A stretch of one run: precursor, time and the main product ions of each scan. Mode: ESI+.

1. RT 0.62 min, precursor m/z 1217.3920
325.1126:8 343.1278:14 362.0949:100 365.1074:32 533.1505:81 533.6598:40 534.1530:13 534.6626:8 704.2152:10 704.7100:12

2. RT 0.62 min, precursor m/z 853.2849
166.0884:4 204.0862:23 365.1052:14 366.1340:11 435.1311:4 483.0959:4 511.1635:100 512.1693:14 512.1885:15 513.1691:7

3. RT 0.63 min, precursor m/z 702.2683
145.0495:11 163.0595:31 263.0605:4 272.0647:9 281.0710:7 325.1141:14 353.0914:15 362.0972:100 363.0995:5 365.1053:16

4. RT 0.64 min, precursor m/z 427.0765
170.9973:16 189.0078:10 195.0207:10 201.0083:21 219.0167:11 237.0321:20 261.0282:60 279.0383:100 280.0393:11 321.0455:15

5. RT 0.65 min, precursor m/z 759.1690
261.0304:26 279.0384:53 321.0474:39 393.0665:12 417.0502:35 419.0510:13 435.0508:26 483.1023:100 484.1069:32 603.1429:38

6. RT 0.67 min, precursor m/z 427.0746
158.9957:12 170.9963:32 185.0125:14 201.0055:25 219.0183:23 237.0284:25 261.0277:81 279.0387:100 281.0590:13 321.0509:15

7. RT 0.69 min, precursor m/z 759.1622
261.0319:26 279.0406:41 321.0466:50 322.0526:18 417.0471:31 419.0382:17 435.0589:48 483.1033:100 484.1056:17 603.1392:55

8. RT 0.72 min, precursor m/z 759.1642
261.0281:40 279.0402:53 321.0487:79 417.0464:60 419.0389:13 435.0566:64 437.0589:15 483.0999:100 484.1131:14 603.1461:48

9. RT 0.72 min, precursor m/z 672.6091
182.0295:21 200.0424:28 261.0206:18 272.0630:53 321.0530:21 353.0916:50 362.0954:100 363.0966:12 365.1156:14 393.0754:14

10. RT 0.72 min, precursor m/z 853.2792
138.0512:5 204.0887:12 362.0972:7 365.1072:32 366.1341:16 370.0942:5 402.9645:6 511.1659:100 512.1628:25 513.1646:10

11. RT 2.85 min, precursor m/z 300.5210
84.9604:14 127.1297:11 130.0854:12 138.0542:14 147.1111:13 180.0792:13 197.1040:100 214.1302:69 242.1485:10 285.2029:16

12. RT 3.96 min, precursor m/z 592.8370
129.1034:28 181.0972:29 198.1266:29 217.1337:65 226.1166:100 244.1639:34 245.1302:28 444.2409:40 574.8323:29 582.3596:40

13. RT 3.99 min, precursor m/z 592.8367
120.0811:35 197.1036:25 217.1331:45 226.1179:100 244.1650:46 296.1715:24 339.2007:30 444.2361:36 507.2266:29 582.3624:31

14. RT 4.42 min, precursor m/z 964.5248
226.1185:100 245.1297:38 339.2033:83 341.1456:37 454.2672:37 507.2243:69 850.4410:32 850.9497:34 906.9875:36 964.5208:91

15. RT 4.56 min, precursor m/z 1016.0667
143.1190:51 169.1328:58 197.1274:34 325.1846:100 396.2225:74 509.3082:38 572.3278:33 622.3893:33 729.4016:33 862.4767:32

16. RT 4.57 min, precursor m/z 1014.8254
169.1345:42 183.1489:29 197.1282:66 205.1175:36 298.1739:25 325.1866:100 396.2246:46 509.3085:47 572.3288:28 862.4705:35

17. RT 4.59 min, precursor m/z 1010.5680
169.1334:91 183.1477:56 197.1278:85 205.1184:81 325.1864:100 396.2220:82 509.3062:74 572.3277:57 622.3945:58 862.4786:63

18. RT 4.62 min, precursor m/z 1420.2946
183.1496:92 185.1644:81 211.1428:82 213.1591:76 310.2097:91 354.1814:43 395.2980:44 423.2949:77 552.3104:63 1420.3005:100

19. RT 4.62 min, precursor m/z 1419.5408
183.1490:54 185.1646:40 211.1432:49 213.1591:63 226.1184:40 310.2127:100 354.1773:48 552.3135:47 1414.5417:39 1415.3020:40

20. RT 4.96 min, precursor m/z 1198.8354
183.1490:22 226.1172:64 323.1736:23 436.2541:51 511.2859:29 624.3682:24 687.3820:100 687.8834:63 688.3793:35 1059.6154:31

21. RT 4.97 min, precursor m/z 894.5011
116.0708:20 183.1487:35 226.1192:100 323.1726:40 341.1810:19 436.2584:19 438.2312:36 493.2742:20 507.2268:26 640.3701:26

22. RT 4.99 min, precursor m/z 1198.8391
211.1431:27 226.1185:97 323.1715:29 436.2538:62 469.2759:35 511.2867:35 624.3679:26 687.3790:100 687.8827:77 688.3815:34

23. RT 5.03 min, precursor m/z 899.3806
115.0849:18 183.1484:49 211.1436:39 226.1181:100 244.1629:19 323.1695:19 436.2567:29 624.3712:23 640.3774:17 687.3826:21

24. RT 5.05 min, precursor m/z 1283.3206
183.1485:49 211.1446:37 226.1169:100 323.1692:33 436.2559:57 511.2874:26 598.3010:27 624.3674:31 640.3787:25 1059.6206:24

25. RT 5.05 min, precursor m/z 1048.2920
183.1489:37 211.1422:55 226.1176:100 323.1680:40 327.1660:27 436.2599:29 511.2811:25 598.3022:26 624.3708:46 697.3694:33

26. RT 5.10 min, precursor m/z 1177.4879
183.1485:22 211.1432:26 226.1184:100 323.1701:27 341.1815:72 342.1813:14 436.2549:22 511.2871:23 598.2991:15 905.4833:16

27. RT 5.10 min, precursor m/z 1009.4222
183.1481:20 211.1445:19 226.1186:100 323.1715:13 339.1997:13 341.1801:44 354.1757:14 436.2584:18 507.2217:16 511.2874:14

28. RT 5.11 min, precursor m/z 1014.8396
183.1494:63 198.1256:28 211.1446:34 226.1183:100 323.1693:20 327.1648:20 341.1801:21 436.2573:29 507.2194:22 598.3032:22

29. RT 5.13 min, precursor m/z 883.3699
101.0727:15 110.0721:14 183.1491:31 198.1244:23 211.1443:38 226.1187:100 323.1703:26 339.2014:15 341.1812:25 640.3821:21

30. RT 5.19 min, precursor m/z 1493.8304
183.1472:35 226.1175:100 268.1285:62 286.1406:53 371.2288:36 381.2138:70 399.2233:55 436.2539:90 511.2873:55 624.3688:42

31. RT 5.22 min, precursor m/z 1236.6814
198.1235:20 226.1183:99 227.1196:18 286.1414:19 323.1704:20 341.1810:100 381.2120:20 399.2226:17 436.2553:19 511.2889:14

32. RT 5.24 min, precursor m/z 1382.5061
226.1172:47 268.1628:44 410.2393:66 578.3026:51 736.3676:45 1167.6090:50 1285.7056:44 1363.7296:100 1364.7362:79 1365.7275:46

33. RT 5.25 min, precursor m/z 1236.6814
226.1175:100 268.1268:22 323.1679:28 341.1808:90 342.1810:21 399.2229:16 436.2623:17 624.3622:19 1059.6316:18 1060.6240:17

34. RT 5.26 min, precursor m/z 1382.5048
226.1175:61 268.1668:63 340.1628:50 367.2346:63 410.2391:59 566.3236:47 578.3011:52 1167.6229:46 1363.7260:100 1364.7332:87

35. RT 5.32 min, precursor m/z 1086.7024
183.1490:39 211.1430:41 226.1175:100 268.1285:53 286.1393:50 323.1726:44 354.1744:29 381.2123:43 399.2237:25 436.2558:33

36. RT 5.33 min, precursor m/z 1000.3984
110.0735:27 183.1487:57 226.1182:100 268.1297:47 323.1683:45 327.1629:28 436.2609:34 453.2472:28 507.2242:25 697.3660:30

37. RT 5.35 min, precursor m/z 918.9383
183.1499:62 211.1430:57 226.1186:100 226.1514:26 309.1579:33 323.1692:29 436.2559:34 444.2433:37 507.2251:46 640.3751:30

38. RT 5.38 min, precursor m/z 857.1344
183.1484:42 197.1267:16 226.1184:100 226.1532:16 308.1867:18 323.1675:16 507.2249:25 598.2985:18 625.3820:16 640.3696:26

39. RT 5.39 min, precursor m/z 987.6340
101.0728:27 110.0701:21 183.1473:41 211.1441:58 226.1184:100 323.1707:21 354.1779:20 624.3718:33 640.3735:28 640.8794:24

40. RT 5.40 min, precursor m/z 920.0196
115.0857:23 129.1025:18 183.1475:45 211.1434:49 217.1334:23 226.1193:100 323.1742:33 327.1631:26 354.1796:22 640.3717:29

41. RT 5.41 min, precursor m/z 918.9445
169.1329:31 183.1494:85 211.1448:77 226.1185:100 226.1551:30 323.1724:31 436.2577:33 583.8486:33 640.3752:62 753.4497:35

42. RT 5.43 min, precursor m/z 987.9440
115.0873:36 183.1477:57 197.1303:32 211.1448:56 226.1181:100 354.1758:43 436.2584:41 533.3046:33 640.3779:32 753.4405:39

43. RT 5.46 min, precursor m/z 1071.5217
183.1479:55 197.1285:24 211.1450:39 226.1181:100 282.1811:23 327.1679:25 436.2552:30 511.2841:35 598.2997:19 640.3906:24

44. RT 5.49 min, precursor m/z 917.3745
169.1350:36 183.1485:65 211.1438:60 226.1190:100 327.1631:39 339.2032:27 354.1754:31 426.2337:26 631.3740:27 873.5651:25

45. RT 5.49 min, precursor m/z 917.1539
183.1489:68 198.1237:26 211.1415:43 226.1190:100 323.1694:27 436.2519:32 453.2380:33 624.3770:23 640.3718:22 753.4402:27

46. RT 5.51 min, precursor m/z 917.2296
115.0863:47 183.1500:49 211.1440:51 226.1180:100 323.1679:33 354.1788:27 583.8416:27 624.3663:29 626.3861:32 640.8805:24

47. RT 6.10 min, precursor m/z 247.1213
145.0197:17 147.0456:10 155.0103:15 159.0096:11 165.0094:14 211.0976:43 214.0666:11 229.1082:40 243.2369:12 247.1216:100

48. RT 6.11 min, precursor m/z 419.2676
211.1009:13 229.1112:21 247.1224:66 247.2502:3 248.1257:9 265.1324:100 266.1346:11 283.1416:10 401.2564:5 419.2633:5

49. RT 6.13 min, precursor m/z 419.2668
133.0658:4 211.0991:25 229.1110:17 230.1090:5 247.1207:59 248.1223:5 265.1336:100 266.1328:5 267.1380:8 283.1445:18

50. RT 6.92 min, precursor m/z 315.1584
153.0173:5 239.1292:28 257.1422:19 275.1527:100 276.1542:11 277.1584:4 291.1271:5 293.1618:43 294.1585:6 311.1792:9

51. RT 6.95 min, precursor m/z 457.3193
239.1314:12 257.1420:23 258.1461:2 275.1533:100 276.1562:11 277.1883:6 293.1641:33 294.1678:4 311.1720:5

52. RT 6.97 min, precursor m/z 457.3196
239.1322:11 240.1349:2 257.1420:29 258.1476:3 275.1526:100 276.1565:16 277.1813:4 293.1643:39 294.1678:5 311.1729:4

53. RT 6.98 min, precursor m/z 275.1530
128.9855:2 149.0093:2 184.1140:2 220.9209:2 239.1334:14 240.1349:7 241.1582:3 257.1422:27 258.1442:5 275.1527:100

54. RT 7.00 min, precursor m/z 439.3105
170.9742:3 173.0364:3 239.1295:15 240.1470:3 257.1445:22 258.1440:5 275.1548:100 276.1577:10 293.1628:25 294.1643:7

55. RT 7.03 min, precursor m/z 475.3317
239.1328:21 257.1425:42 275.1536:100 276.1563:15 293.1630:27 294.1667:10 298.1646:5 311.1783:5 312.1776:4 457.3195:5

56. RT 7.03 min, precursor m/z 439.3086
239.1324:13 240.1329:4 245.1454:4 257.1402:31 275.1527:100 276.1534:10 293.1632:36 294.1700:5 311.1717:8 367.1945:3

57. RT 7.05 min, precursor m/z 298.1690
109.1057:5 115.0086:8 209.0699:6 230.9355:5 239.1367:24 257.1446:18 275.1521:100 276.1574:28 293.1620:42 294.1682:5

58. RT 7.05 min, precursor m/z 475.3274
140.0649:4 239.1319:21 257.1423:26 275.1530:100 276.1582:16 281.9397:3 293.1622:31 439.3054:3 439.3384:3 457.3137:3

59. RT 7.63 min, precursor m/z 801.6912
182.9472:8 184.0723:100 184.0980:11 185.0765:9 189.0084:8 315.1047:7 324.1158:8 394.2473:8 411.2004:8 799.4993:9

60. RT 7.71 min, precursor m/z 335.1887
140.9849:14 157.0103:12 165.0052:12 168.9939:15 174.9943:14 189.0060:31 317.1799:88 318.1800:16 333.1675:18 335.1882:100

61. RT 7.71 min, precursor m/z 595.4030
299.1443:4 301.1415:4 317.1772:81 318.1821:21 319.1590:8 319.1779:10 321.1659:5 335.1888:100 336.1982:12 337.1704:3

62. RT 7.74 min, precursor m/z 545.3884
154.9479:4 303.1834:4 317.1801:79 318.1791:12 319.1780:4 335.1889:100 336.1901:20 337.1855:5 353.2098:7 354.2018:4

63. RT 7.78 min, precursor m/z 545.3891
113.9840:4 178.9760:4 236.2131:4 317.1798:46 318.1853:5 335.1880:100 336.1939:15 337.1996:4 353.2038:4 510.4673:4

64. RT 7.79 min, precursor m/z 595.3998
117.0820:6 161.9776:6 301.2010:8 317.1781:53 318.1821:25 335.1899:100 336.1939:7 339.2843:6 353.2509:7 501.2285:6

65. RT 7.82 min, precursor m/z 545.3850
206.0690:7 273.1776:7 317.1776:57 318.1817:19 319.2317:6 335.1926:100 336.1935:21 353.2114:6 494.0086:9 528.4717:10

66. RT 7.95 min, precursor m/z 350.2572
95.0871:23 131.0037:22 167.0248:30 223.0511:14 295.1970:18 313.2045:62 313.2721:27 314.2087:17 331.2161:100 332.2217:32

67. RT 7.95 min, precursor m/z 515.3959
223.0482:68 231.1422:100 295.1973:25 313.2064:36 331.2156:81 332.2218:20 350.2542:80 350.7568:38 387.2451:32 405.2518:31

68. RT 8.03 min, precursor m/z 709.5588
121.0771:5 149.0127:5 218.9837:6 343.1959:13 353.2667:100 354.2681:21 379.2801:59 380.2845:14 404.3074:6 576.5096:6

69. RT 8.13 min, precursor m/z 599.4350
319.1931:24 320.1979:8 337.2055:100 338.2085:20 339.2307:2 355.2141:17 356.2157:3

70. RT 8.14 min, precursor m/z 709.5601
325.2125:3 337.1646:7 339.1621:4 353.2663:47 354.2688:12 379.2816:100 380.2851:19 381.2955:6 426.3175:6 427.3177:3

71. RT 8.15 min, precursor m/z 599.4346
319.1934:24 320.1905:4 321.2291:3 337.2051:100 338.2069:17 339.2066:4 355.2168:19 356.2157:3

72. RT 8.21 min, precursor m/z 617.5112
189.0035:20 334.1678:20 335.1675:70 337.1691:56 338.1699:17 351.1615:25 353.1790:23 477.9980:21 540.0109:54 617.5167:100

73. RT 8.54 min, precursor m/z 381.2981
153.0215:23 157.0151:22 167.0399:25 174.9897:37 181.0516:26 185.0117:55 189.0050:100 195.0689:24 199.0258:22 203.0194:38

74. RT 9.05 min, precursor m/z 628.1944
223.0622:52 224.0673:17 225.0434:33 285.0113:38 299.0625:75 300.0615:17 303.0193:17 355.0692:100 359.0255:18 429.0874:18

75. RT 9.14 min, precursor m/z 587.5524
184.0761:12 184.8916:6 245.1043:7 253.1123:6 299.1444:10 449.3276:11 455.9782:6 512.8732:7 558.0190:10 587.5493:100

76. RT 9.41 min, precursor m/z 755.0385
117.0930:32 175.1327:56 184.0742:100 185.0770:27 447.2928:44 505.3458:45 563.3688:53 621.4143:29 679.4584:48 680.4899:27

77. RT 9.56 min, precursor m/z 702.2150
167.0550:15 184.0741:100 223.0651:21 281.0516:12 285.0088:17 299.0602:44 355.0693:51 356.0673:17 359.0301:39 429.0882:13

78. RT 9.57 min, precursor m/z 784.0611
117.0924:3 175.1316:7 184.0737:100 371.2334:3 447.2905:3 506.3428:4 563.3836:4 603.5284:4 621.4120:5 737.5003:3

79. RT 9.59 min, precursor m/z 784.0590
117.0921:7 157.1214:5 175.1336:6 184.0739:100 233.1768:10 331.2075:5 447.2903:10 563.3732:5 603.5297:6 621.4274:8

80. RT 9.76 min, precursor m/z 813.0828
184.0726:100 313.1972:8 389.2426:12 505.3334:27 563.3676:10 563.4010:9 621.4167:11 735.4987:11 737.5164:15 795.5436:16

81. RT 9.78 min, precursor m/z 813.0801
117.0895:12 175.1289:14 184.0740:100 233.1741:16 389.2494:12 447.2944:21 505.3366:18 563.3784:15 621.4160:22 679.4617:13

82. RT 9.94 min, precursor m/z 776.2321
223.0635:28 267.0001:22 281.0510:18 299.0620:52 355.0717:100 356.0703:33 359.0305:36 371.1039:21 373.0814:21 429.0901:25

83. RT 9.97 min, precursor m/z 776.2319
223.0639:39 225.0426:18 285.0094:23 299.0642:46 355.0707:100 356.0717:27 357.0701:16 359.0286:47 371.1019:22 429.0887:23

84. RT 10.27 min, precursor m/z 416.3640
123.0835:4 135.0805:4 150.0674:19 151.0756:100 152.0804:9 163.1099:3 176.0866:3 177.0907:8 191.1067:26 416.3628:24

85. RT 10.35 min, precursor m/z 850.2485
223.0630:21 281.0530:16 285.0108:24 299.0614:57 355.0712:100 356.0703:29 359.0294:33 371.1029:47 429.0908:24 430.0867:21

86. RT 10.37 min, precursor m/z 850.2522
223.0654:20 285.0107:13 299.0629:30 355.0700:100 356.0715:34 357.0671:15 359.0280:46 371.1023:37 372.1040:13 429.0879:21

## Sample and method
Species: Homo sapiens
Acquired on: maXis
Sample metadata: extract: methanol-water (4:1); clinical group: healthy; method: positive ESI, C18 RP-UPLC, maXis Impact, 5 uL injection; material: breast milk
